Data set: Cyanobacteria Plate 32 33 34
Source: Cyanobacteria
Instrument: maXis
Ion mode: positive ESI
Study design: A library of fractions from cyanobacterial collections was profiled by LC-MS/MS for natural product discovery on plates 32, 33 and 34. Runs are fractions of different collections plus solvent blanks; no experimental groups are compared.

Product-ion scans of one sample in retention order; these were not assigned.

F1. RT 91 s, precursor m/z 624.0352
248.911|4
269.936|5
290.931|4
331.954|9
351.957|5
393.970|8
413.975|5
415.970|6
455.994|5
457.987|4
475.989|6
477.993|4
540.005|12
622.028|100

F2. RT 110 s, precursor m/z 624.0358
309.960|4
311.952|7
331.952|4
351.960|5
373.964|5
393.976|8
413.979|6
415.973|6
455.990|6
457.985|5
475.995|5
477.991|11
540.007|20
622.030|100

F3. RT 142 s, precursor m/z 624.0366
269.934|6
285.953|5
331.952|6
352.952|5
413.973|12
455.983|5
458.000|4
475.986|6
477.990|10
540.000|14
622.031|100

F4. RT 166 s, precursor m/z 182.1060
107.069|24
113.026|14
141.958|23
154.076|31
159.006|25
163.133|100
182.107|46

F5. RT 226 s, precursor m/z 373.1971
109.101|4
149.053|5
177.129|5
231.101|4
268.264|100
269.266|12
270.271|5
287.127|4
293.209|4
313.100|5
327.153|7
371.179|9
371.330|7
373.197|17

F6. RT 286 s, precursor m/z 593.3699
121.061|14
194.127|4
209.116|5
235.129|24
236.134|5
291.194|9
292.200|4
307.187|11
309.203|100
310.207|26
325.169|5
343.187|3
507.301|3

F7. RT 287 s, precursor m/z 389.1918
121.058|4
149.024|4
235.129|18
235.176|5
291.191|6
309.204|100
310.206|17
311.207|5

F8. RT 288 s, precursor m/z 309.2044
121.062|6
152.944|3
165.129|4
168.140|4
207.101|6
223.133|3
235.130|100
236.134|19
251.199|4
268.227|7
291.189|5
292.198|4
293.212|4
309.203|33

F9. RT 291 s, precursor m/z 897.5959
211.064|42
229.075|70
247.085|68
307.159|22
325.168|100
326.170|14
343.179|63
344.182|12
361.190|14
383.174|25
479.267|26
575.358|10
611.383|85
612.385|36

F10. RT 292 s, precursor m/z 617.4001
145.023|7
149.093|6
159.036|5
188.077|7
217.083|13
246.161|9
309.203|13
313.175|17
331.186|100
332.190|29
333.204|42
334.206|11
347.166|5
458.001|5

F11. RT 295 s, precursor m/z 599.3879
149.093|21
150.096|9
246.166|10
291.192|60
292.201|9
309.203|76
310.208|72
311.208|23
312.209|5
313.176|100
313.232|7
314.179|29
331.189|9
333.203|23

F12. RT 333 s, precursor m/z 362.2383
360.234|33
362.237|100

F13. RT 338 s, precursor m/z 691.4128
151.037|13
191.069|13
191.099|8
228.109|8
230.128|10
231.102|10
245.111|10
339.196|11
340.197|14
354.236|10
357.201|100
358.209|27
379.185|10
380.194|10

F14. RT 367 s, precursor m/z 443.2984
181.108|5
443.297|100

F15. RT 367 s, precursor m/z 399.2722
296.297|13
300.233|4
321.239|6
399.272|100

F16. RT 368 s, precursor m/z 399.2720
296.294|11
399.272|100

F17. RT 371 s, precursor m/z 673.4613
149.094|8
175.113|4
190.096|5
191.068|52
192.071|9
231.098|5
235.132|4
337.103|6
337.236|43
338.238|12
341.205|18
359.219|100
360.222|29
361.228|5

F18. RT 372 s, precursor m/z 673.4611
149.093|7
175.107|5
191.068|67
192.070|8
231.101|12
235.128|6
337.103|5
337.235|42
338.238|8
341.209|15
342.211|5
359.220|100
360.223|22
361.229|6

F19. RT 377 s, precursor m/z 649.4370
149.091|8
207.103|6
235.129|55
236.135|14
319.223|5
335.126|8
335.223|4
337.103|12
337.234|100
338.237|14
353.198|7
371.207|8

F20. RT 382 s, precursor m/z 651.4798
177.125|18
235.130|4
319.225|6
337.235|100
338.238|18

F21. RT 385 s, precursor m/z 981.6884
211.064|32
229.074|65
241.074|13
247.085|59
248.086|15
335.188|42
353.198|100
354.202|26
371.211|50
383.173|30
507.299|41
631.426|13
667.442|62
668.445|22

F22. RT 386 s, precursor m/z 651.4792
207.100|85
208.102|10
319.225|3
337.236|100
338.238|26

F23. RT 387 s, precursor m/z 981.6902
211.063|30
229.074|79
247.084|59
335.189|40
336.193|20
341.207|15
353.200|100
354.204|33
371.209|64
383.174|28
507.299|36
667.448|56
668.444|22
671.420|23

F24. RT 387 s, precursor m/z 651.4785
207.100|69
208.103|8
319.225|3
337.236|100
338.239|16

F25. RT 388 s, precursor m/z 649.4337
177.125|6
207.100|50
208.102|5
235.131|3
319.225|7
337.235|100
338.237|19
647.395|3

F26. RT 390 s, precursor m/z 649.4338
177.126|7
207.100|63
208.102|6
235.133|8
319.224|5
337.103|5
337.236|100
338.238|15
339.244|4
353.202|6
357.201|4
369.174|4
371.206|4

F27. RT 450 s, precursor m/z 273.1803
212.205|9
229.219|10
230.219|42
231.218|5
248.229|8
273.181|100

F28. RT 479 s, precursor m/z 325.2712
325.271|100

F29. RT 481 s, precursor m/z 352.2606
305.244|6
315.259|7
327.158|5
331.303|6
333.275|9
350.223|5
352.260|100

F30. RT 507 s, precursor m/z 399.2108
109.108|5
173.093|5
227.175|5
254.097|6
381.323|8
397.270|5
399.211|100

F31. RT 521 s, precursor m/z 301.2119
127.148|2
156.185|3
222.236|4
239.237|5
240.239|13
257.246|18
258.250|55
259.255|10
260.257|3
275.257|6
276.263|15
277.258|3
299.316|3
301.213|100

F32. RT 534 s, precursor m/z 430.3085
151.114|4
363.304|6
428.346|6
430.309|100

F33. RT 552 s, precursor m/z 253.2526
101.060|6
172.096|100
173.099|15
186.117|6
194.076|10

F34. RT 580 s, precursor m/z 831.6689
207.104|10
235.092|9
295.114|12
408.326|10
449.290|10
501.360|17
523.466|14
545.454|11
729.563|46
730.566|25
813.674|13
828.705|10
829.705|14
831.667|100

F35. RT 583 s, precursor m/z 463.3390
221.076|81
242.279|86
400.243|81
437.300|89
439.216|96
461.335|100

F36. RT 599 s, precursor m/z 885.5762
207.099|3
413.265|51
414.270|7
415.268|3
494.565|73
495.300|100
495.569|26
496.303|40
496.568|6
497.306|6
514.311|3
549.247|4
609.272|5
885.579|7

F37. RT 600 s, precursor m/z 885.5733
311.146|3
413.268|21
414.269|4
415.272|5
494.564|100
495.299|53
495.570|34
496.301|22
496.571|5
497.310|4
591.263|4
608.261|4
609.270|4
885.567|3

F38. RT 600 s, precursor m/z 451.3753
301.133|4
413.265|100
413.334|4
414.266|13
451.375|21

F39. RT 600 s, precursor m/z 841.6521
189.011|7
301.141|17
413.267|100
414.269|31
415.267|6
447.378|9
451.375|86
452.377|27
453.374|5
455.309|7

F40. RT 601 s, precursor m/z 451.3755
282.319|5
301.141|6
413.265|100
414.269|18
449.359|8
451.378|26

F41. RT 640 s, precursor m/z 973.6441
227.201|24
969.683|9
970.707|9
973.643|100

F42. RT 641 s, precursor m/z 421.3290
127.148|6
149.023|31
150.028|10
254.098|6
359.206|5
416.666|5
421.328|100

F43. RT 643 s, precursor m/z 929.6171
227.199|12
228.200|16
645.457|8
925.662|9
926.653|7
929.619|100

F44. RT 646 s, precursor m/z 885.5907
227.200|22
228.200|8
466.526|5
609.275|7
610.265|5
869.661|4
885.590|100

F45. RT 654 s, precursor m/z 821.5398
495.279|4
549.337|6
695.399|3
821.540|100

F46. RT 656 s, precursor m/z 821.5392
495.295|2
549.347|3
696.422|2
821.539|100

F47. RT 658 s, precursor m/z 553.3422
282.317|8
441.222|14
442.226|10
497.279|100
498.281|47
499.280|9
538.311|6
551.622|14

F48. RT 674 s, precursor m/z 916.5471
172.097|54
173.106|10
254.099|100
254.140|9
255.103|15
503.281|4
583.925|4
685.435|32
686.434|23
687.457|10
916.538|7

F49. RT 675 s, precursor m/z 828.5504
124.086|14
125.070|5
148.085|8
163.096|4
164.121|6
165.113|45
166.098|100
167.041|7
167.077|9
167.096|7
167.115|9
168.114|9
685.433|10
686.430|6

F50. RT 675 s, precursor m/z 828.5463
124.086|21
148.088|7
163.098|6
164.117|11
165.113|69
166.097|100
167.079|14
167.102|7
168.109|5
169.108|12
341.266|8
523.474|7
685.434|11
686.431|13

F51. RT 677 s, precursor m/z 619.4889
207.102|100
211.062|72
335.253|46
495.289|48
519.362|95
547.471|69

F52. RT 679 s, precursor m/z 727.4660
685.435|100
686.437|41
687.439|11

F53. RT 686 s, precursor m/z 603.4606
179.002|5
291.196|13
292.200|8
601.447|20
603.458|100

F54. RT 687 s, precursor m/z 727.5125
685.437|100
686.440|57
687.442|12
688.442|3
727.514|5

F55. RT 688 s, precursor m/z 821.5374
155.120|5
685.425|6
821.538|100

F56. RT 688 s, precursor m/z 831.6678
126.066|47
129.055|47
166.096|100
709.403|48
828.709|59
829.460|28
831.676|91

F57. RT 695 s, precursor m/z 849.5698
190.104|8
509.305|5
723.429|4
847.621|4
849.569|100

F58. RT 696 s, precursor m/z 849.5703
188.121|4
190.106|5
849.570|100

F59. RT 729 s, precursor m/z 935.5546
461.234|9
465.232|11
477.259|10
493.216|11
503.244|26
504.248|14
534.257|20
535.266|13
551.262|10
552.239|11
579.259|32
580.265|16
608.255|7
935.555|100

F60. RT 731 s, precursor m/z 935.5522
448.227|13
465.228|13
476.260|13
493.218|14
503.243|33
504.250|26
534.260|41
535.264|23
551.228|16
579.259|37
580.264|24
638.273|13
667.276|19
935.555|100

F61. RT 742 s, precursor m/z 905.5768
519.242|14
520.245|37
548.279|14
567.259|34
568.259|15
575.265|45
593.276|20
626.276|23
627.278|76
628.286|61
661.305|28
902.579|16
903.564|96
905.578|100

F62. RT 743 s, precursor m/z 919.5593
507.279|16
519.273|16
520.279|13
521.224|17
535.241|20
536.255|12
549.249|17
563.263|16
564.268|21
578.291|26
622.283|19
651.282|17
917.577|13
919.558|100

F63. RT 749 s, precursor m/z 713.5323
309.287|3
310.277|3
711.416|2
713.530|100
